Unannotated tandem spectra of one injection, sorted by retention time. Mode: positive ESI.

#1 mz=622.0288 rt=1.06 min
289.9421 1
331.9551 2
351.9579 1
393.9698 4
413.9746 3
415.9712 3
455.9865 4
457.9835 1
475.9919 4
477.9880 7
540.0054 16
541.0068 2
558.0156 5
622.0292 100

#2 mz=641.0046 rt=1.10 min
398.9622 8
434.8596 8
458.7881 10
558.8398 7
601.9489 6
602.0216 100
603.0297 35
633.5065 9

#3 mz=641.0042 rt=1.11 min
119.0842 9
248.9650 11
285.9503 9
314.1111 8
418.0065 9
419.0821 8
540.0001 17
601.8908 12
602.0227 100
603.0212 20
604.0363 10
622.0243 19
637.0817 10

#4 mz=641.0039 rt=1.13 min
173.0973 4
309.9423 5
310.0644 5
455.9104 4
456.0043 4
457.0523 7
480.9893 6
519.9927 8
540.0139 4
582.0054 7
602.0223 100
603.0162 15
641.0071 13

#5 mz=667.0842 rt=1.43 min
210.9098 4
336.9406 4
349.9668 4
455.0605 3
455.9682 5
477.9854 7
499.9018 3
528.9066 4
539.9987 13
544.7946 4
602.0076 4
621.9719 6
622.0294 100
623.0339 10

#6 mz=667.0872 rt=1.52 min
125.9917 6
267.9372 3
393.9741 3
435.3974 4
460.2352 3
473.0703 3
476.0127 4
477.9865 5
540.0027 11
541.0051 3
622.0272 100
622.9481 4
623.0366 14
624.0394 6

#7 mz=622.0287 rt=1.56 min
289.9425 1
331.9526 2
351.9590 1
393.9698 4
413.9766 3
415.9714 2
455.9866 3
457.9815 1
475.9925 4
477.9890 6
540.0062 15
541.0091 2
558.0167 6
622.0300 100

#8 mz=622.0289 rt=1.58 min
289.9429 1
331.9526 2
351.9587 2
393.9702 3
413.9748 2
415.9721 2
455.9847 4
457.9833 1
475.9940 4
477.9881 6
540.0054 16
541.0085 2
558.0153 5
622.0288 100

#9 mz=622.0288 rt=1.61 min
289.9423 1
331.9527 2
351.9590 1
393.9691 4
413.9757 2
415.9718 2
455.9869 3
457.9840 1
475.9927 4
477.9888 6
540.0049 15
541.0070 2
558.0154 5
622.0286 100

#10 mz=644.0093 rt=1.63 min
125.9929 7
164.9975 9
177.0527 7
199.0711 7
254.9236 9
371.9689 9
480.9794 7
538.0215 8
540.0289 7
581.9963 10
602.0215 83
603.0208 18
639.9617 11
644.0071 100

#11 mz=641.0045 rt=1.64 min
307.3500 7
310.9951 7
388.9238 6
455.9865 13
502.0054 5
539.9833 10
563.0170 7
582.0245 8
602.0224 100
603.0106 17
604.0349 10
619.9581 6
630.9855 10
641.0005 7

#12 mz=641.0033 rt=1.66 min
249.9708 3
290.9826 4
393.9644 4
455.9909 6
475.9872 3
539.9964 4
542.0183 4
578.9978 3
582.0341 4
602.0189 100
603.0266 13
603.9926 4
619.9781 3
641.0086 12

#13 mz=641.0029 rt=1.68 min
373.9824 6
374.9742 7
437.9876 5
475.9884 7
520.0013 8
540.0125 11
542.0159 5
582.0074 8
602.0200 100
603.0198 19

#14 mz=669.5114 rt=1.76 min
331.9534 5
393.9910 4
407.7792 4
455.9879 7
498.9041 4
540.0053 16
582.0391 6
602.0272 13
622.0275 100
623.0322 12
624.0367 6
641.0287 7

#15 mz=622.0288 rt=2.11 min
289.9419 1
331.9530 2
351.9577 2
353.9557 1
393.9700 4
413.9755 3
415.9704 2
455.9861 4
475.9926 4
477.9895 6
540.0052 17
541.0074 2
558.0166 6
622.0287 100

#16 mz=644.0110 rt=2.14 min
455.9800 14
517.9502 6
539.9974 10
541.0165 7
542.0046 7
579.9532 7
581.9974 14
601.9504 7
602.0230 100
603.0245 31
603.0768 6
619.9620 6
639.9549 6
644.0085 71

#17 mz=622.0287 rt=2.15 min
289.9414 1
331.9524 2
351.9606 1
393.9688 4
413.9770 3
415.9714 2
455.9868 3
457.9811 1
475.9927 4
477.9878 6
540.0057 16
541.0076 2
558.0152 5
622.0285 100

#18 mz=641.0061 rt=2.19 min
188.0408 4
350.9291 4
454.2200 4
477.9832 4
540.0007 4
560.9773 4
562.0006 5
579.0189 4
602.0198 100
602.0905 4
603.0262 12
624.0124 4
633.9719 3
640.9971 7

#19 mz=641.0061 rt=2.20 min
375.0858 5
518.0100 5
540.0089 6
540.9238 5
561.9218 8
570.8620 5
582.0154 6
602.0229 100
602.7567 6
603.0400 19
637.9825 8

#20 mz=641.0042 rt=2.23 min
311.1997 5
350.8872 4
366.1285 5
460.9847 5
582.0054 7
601.9371 5
602.0187 100
602.9824 9
603.0344 13
604.0209 7
619.8446 5
620.0020 5
637.9819 5
641.0132 10

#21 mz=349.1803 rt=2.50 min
118.0619 7
136.0621 31
161.0278 7
170.0858 6
188.0491 7
194.9373 7
195.0532 9
195.0835 31
198.9399 7
227.9109 7
270.9778 6
293.1242 7
302.0697 7
349.1815 100

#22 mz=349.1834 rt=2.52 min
118.0646 9
136.0602 12
167.0771 9
182.9959 6
195.0714 6
209.8855 5
216.9245 6
218.0626 6
236.1040 5
246.9218 6
247.9251 6
265.9432 7
288.9117 6
349.1818 100

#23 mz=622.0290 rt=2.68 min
289.9424 1
331.9532 2
351.9585 1
393.9692 4
413.9778 3
415.9710 2
455.9862 3
457.9825 1
475.9935 4
477.9884 7
540.0060 17
541.0051 2
558.0173 6
622.0295 100

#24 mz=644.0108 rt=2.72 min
127.0375 9
202.0484 8
228.1671 11
268.9907 9
274.9284 9
518.0023 11
519.9972 10
562.0068 13
582.0198 9
602.0240 100
603.0185 23
622.0214 8
637.9723 10
644.0099 59

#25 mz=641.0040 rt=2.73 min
165.9491 9
169.0160 7
173.1297 8
196.0707 7
256.1731 8
518.0005 10
519.0135 7
520.0034 8
539.9810 9
582.0234 14
601.9380 14
602.0248 100
603.0225 19
641.0057 30

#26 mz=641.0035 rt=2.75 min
126.0550 4
220.8133 4
544.1904 5
576.9592 4
582.0254 5
583.0234 5
597.9691 5
601.9649 7
602.0233 100
603.0176 18
604.0120 8
620.2520 5
622.0355 9
637.9793 4

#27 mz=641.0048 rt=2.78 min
126.0501 8
258.1078 6
263.1512 5
317.9982 7
324.0954 7
359.1539 8
387.1027 7
517.9935 16
540.0045 12
582.0116 20
602.0204 100
603.0182 23
604.0334 7
641.0076 17

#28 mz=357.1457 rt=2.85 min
107.0498 10
129.1063 10
150.0643 9
150.0882 8
167.0471 7
178.0343 13
184.0723 9
199.1463 7
210.0628 61
223.0701 50
242.0472 8
275.1296 13
293.1466 100
294.1557 8

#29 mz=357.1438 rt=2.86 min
130.0911 7
146.0594 9
167.0375 9
178.0353 10
208.0996 9
210.0632 37
223.0696 31
247.0274 7
249.0575 11
262.0978 7
293.1062 11
293.1452 100
294.1508 23
357.1490 8

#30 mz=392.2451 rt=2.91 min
115.0867 61
116.0715 40
116.1062 41
144.1047 63
157.1293 40
172.0958 100
251.1614 49
254.1602 68
255.1413 50
271.1860 41
272.1669 78
279.1511 41
314.1922 40
392.2473 98

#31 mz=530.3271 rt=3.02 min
116.0695 9
156.1110 6
157.1067 9
157.1306 18
158.0908 18
172.0935 15
175.1189 45
183.1469 6
243.1328 21
253.1641 7
271.1760 34
309.0151 6
356.2235 6
530.3297 100

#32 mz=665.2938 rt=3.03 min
99.0271 6
226.1203 6
230.1433 8
245.0929 6
275.1125 8
387.1447 6
487.1804 9
504.2233 7
505.2150 11
522.2374 17
532.2118 13
602.0325 23
622.0306 100
623.0325 9

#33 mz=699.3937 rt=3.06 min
112.0881 8
120.0806 9
157.1094 8
165.0867 8
167.1232 7
191.0832 7
253.1702 19
390.0862 8
401.2191 7
429.1998 7
557.3044 14
585.2817 8
586.3069 16
699.3908 100

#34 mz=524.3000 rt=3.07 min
129.0655 82
136.0745 46
144.0997 69
172.0963 100
233.1241 96
243.1337 82
261.1231 56
279.1472 63
296.1884 76
328.2367 54
409.2626 70
473.7777 46
474.2801 44
524.3027 87

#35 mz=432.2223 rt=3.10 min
104.1100 9
113.1070 12
130.0642 14
132.0799 12
141.1020 100
157.0690 14
159.0925 49
160.0895 29
185.0486 9
187.0862 28
227.1520 15
272.1707 29
285.0872 12
302.1166 23

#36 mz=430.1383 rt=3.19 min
159.0967 7
170.0595 6
201.1234 6
223.0849 45
224.0876 9
280.0783 11
281.0277 8
281.0902 56
282.0913 16
296.0901 6
315.1164 6
366.1417 100
367.1461 17
430.1389 8

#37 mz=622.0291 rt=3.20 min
289.9430 1
331.9530 2
351.9590 1
393.9684 4
413.9745 2
415.9726 2
455.9863 3
457.9816 1
475.9933 4
477.9887 7
540.0056 17
541.0084 2
558.0170 6
622.0291 100

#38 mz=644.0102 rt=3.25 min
320.1470 8
395.9572 10
436.0395 7
455.9904 8
518.0051 15
525.3777 8
562.0121 14
582.0209 13
602.0244 100
603.0255 10
624.3047 10
637.9703 9
640.9711 9
644.0085 42

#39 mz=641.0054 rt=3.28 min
116.0733 10
120.0774 6
169.0980 6
201.1299 10
289.1344 6
305.0979 7
317.9922 6
381.1899 6
455.4768 7
517.9958 10
582.0204 14
602.0260 100
603.0244 25
617.9512 6

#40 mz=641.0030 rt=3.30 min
224.1575 15
271.1064 11
333.1231 14
402.1339 14
455.9998 12
477.9494 13
535.0428 11
539.9979 17
545.0472 13
601.9124 17
602.0196 100
603.0243 17
622.0255 13
641.0038 32

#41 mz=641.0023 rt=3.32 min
101.0259 8
143.0676 7
254.1583 9
256.0997 7
256.1925 7
339.0548 7
540.0283 8
582.0323 9
602.0176 100
603.0252 20
603.2975 8
637.9757 7
638.7729 7
641.0013 19

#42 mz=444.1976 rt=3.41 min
98.9852 19
107.0846 7
109.0999 9
111.0824 5
149.1309 18
155.0123 19
167.1416 14
173.0206 16
185.1550 5
241.1791 14
254.1743 6
259.1893 100
260.1904 9
272.1828 7

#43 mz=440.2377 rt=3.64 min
104.1074 14
105.1131 3
110.0698 3
117.9268 4
125.0005 14
175.0868 3
184.0735 100
185.0740 11
227.0924 3
237.0444 3
240.1012 4
257.1768 4
271.1142 4
440.2403 7

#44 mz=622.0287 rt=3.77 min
289.9424 1
331.9530 2
351.9579 2
393.9699 4
413.9768 3
415.9717 2
455.9861 3
457.9828 1
475.9935 4
477.9887 7
540.0050 16
541.0093 2
558.0159 6
622.0283 100

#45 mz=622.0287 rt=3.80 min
289.9425 1
331.9536 2
351.9593 1
393.9702 3
413.9759 2
415.9724 2
455.9873 3
457.9833 1
475.9922 3
477.9893 5
540.0061 15
541.0088 2
558.0165 5
622.0291 100

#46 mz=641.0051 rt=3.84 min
123.0859 7
229.1180 7
235.1122 9
302.1560 7
338.1915 7
344.1964 6
362.0023 6
539.9951 12
562.0024 7
602.0187 100
603.0134 23
623.9816 7
639.3150 8
641.0147 11

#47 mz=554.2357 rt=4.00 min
111.0461 4
137.0583 16
173.0214 3
175.1133 6
184.0729 100
203.1767 3
231.1754 10
249.1828 7
277.1776 31
278.1844 7
295.1940 3
351.2107 10
364.2032 5
431.1862 3

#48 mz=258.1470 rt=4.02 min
155.0405 2
157.0864 2
184.0712 5
189.1247 2
190.0800 3
201.0799 3
215.0223 2
215.0930 100
216.0975 23
217.0974 3
220.9657 3
228.0999 6
242.1163 4
258.1488 93

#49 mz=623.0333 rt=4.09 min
289.9444 6
331.9544 12
351.9626 8
393.9726 26
413.9793 14
415.9736 13
455.9899 19
475.9958 23
477.9913 37
478.9902 6
540.0073 100
541.0129 11
558.0187 31
623.0330 88

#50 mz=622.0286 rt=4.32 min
289.9414 1
331.9524 2
351.9591 2
393.9690 3
413.9753 2
415.9716 2
455.9865 4
457.9803 1
475.9911 4
477.9875 6
540.0044 16
541.0095 2
558.0153 6
622.0275 100

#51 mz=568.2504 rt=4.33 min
137.0584 47
138.0640 7
165.0895 6
175.1082 8
203.1775 12
221.1872 10
231.1732 19
249.1871 21
277.1795 100
278.1798 18
295.1888 9
351.2148 31
352.2201 10
383.2433 8

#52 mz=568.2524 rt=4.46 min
137.0576 6
184.0736 100
185.0784 10
187.0148 5
203.1717 7
231.1741 6
249.1816 7
265.1033 5
277.1820 25
278.1808 17
291.1381 5
303.0377 5
351.2107 11
566.2737 9

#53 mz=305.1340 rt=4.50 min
109.0500 5
125.0025 5
139.0770 23
142.0813 5
161.0933 5
162.0599 5
181.1211 4
184.0732 7
188.1123 4
205.0647 6
223.1234 4
239.0642 5
245.1165 18
305.1353 100

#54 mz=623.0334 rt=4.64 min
289.9408 6
331.9521 12
351.9566 9
393.9680 22
413.9736 15
415.9709 15
455.9865 23
457.9808 7
475.9921 23
477.9858 40
540.0038 100
541.0074 12
558.0131 33
623.0290 88

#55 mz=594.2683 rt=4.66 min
137.0606 23
161.1312 11
171.1152 7
173.0184 9
205.1218 8
239.1815 8
257.1895 9
267.1720 10
285.1826 21
303.1928 100
304.1976 29
377.2301 35
378.2296 12
390.2272 12

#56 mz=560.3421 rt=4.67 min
104.1078 96
105.1092 3
127.0386 3
132.1023 21
133.0986 3
137.0579 5
175.0374 3
213.1647 3
252.1453 3
277.1791 3
285.1866 3
446.1291 3
528.3167 5
560.3436 100

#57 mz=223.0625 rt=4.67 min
105.0709 40
124.0173 23
147.1118 23
151.0245 26
157.0477 24
160.9890 23
162.0440 26
167.9915 55
183.0138 31
191.0058 100
191.9967 24
207.0310 61
209.0067 39
214.9899 25

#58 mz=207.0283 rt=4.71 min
102.9761 4
113.9516 2
113.9683 3
121.0293 22
122.0308 3
141.0651 4
149.0228 100
149.0560 5
150.0264 11
167.0265 3
168.0745 2
168.8719 2
175.0314 3

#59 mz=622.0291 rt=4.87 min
289.9418 1
331.9533 2
351.9587 1
393.9713 3
413.9768 2
415.9714 2
455.9865 3
457.9814 1
475.9931 4
477.9894 6
540.0062 16
541.0092 2
558.0157 6
622.0291 100

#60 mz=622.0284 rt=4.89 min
289.9423 1
331.9519 2
351.9578 1
393.9684 4
413.9760 2
415.9715 2
455.9876 3
457.9819 1
475.9933 4
477.9893 7
540.0063 15
541.0083 2
558.0159 5
622.0287 100

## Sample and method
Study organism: Coral
Acquired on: Q Exactive
This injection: material: whole coral
Dataset: Coral Organelles
Tags: Coral, non-targted metabolomics
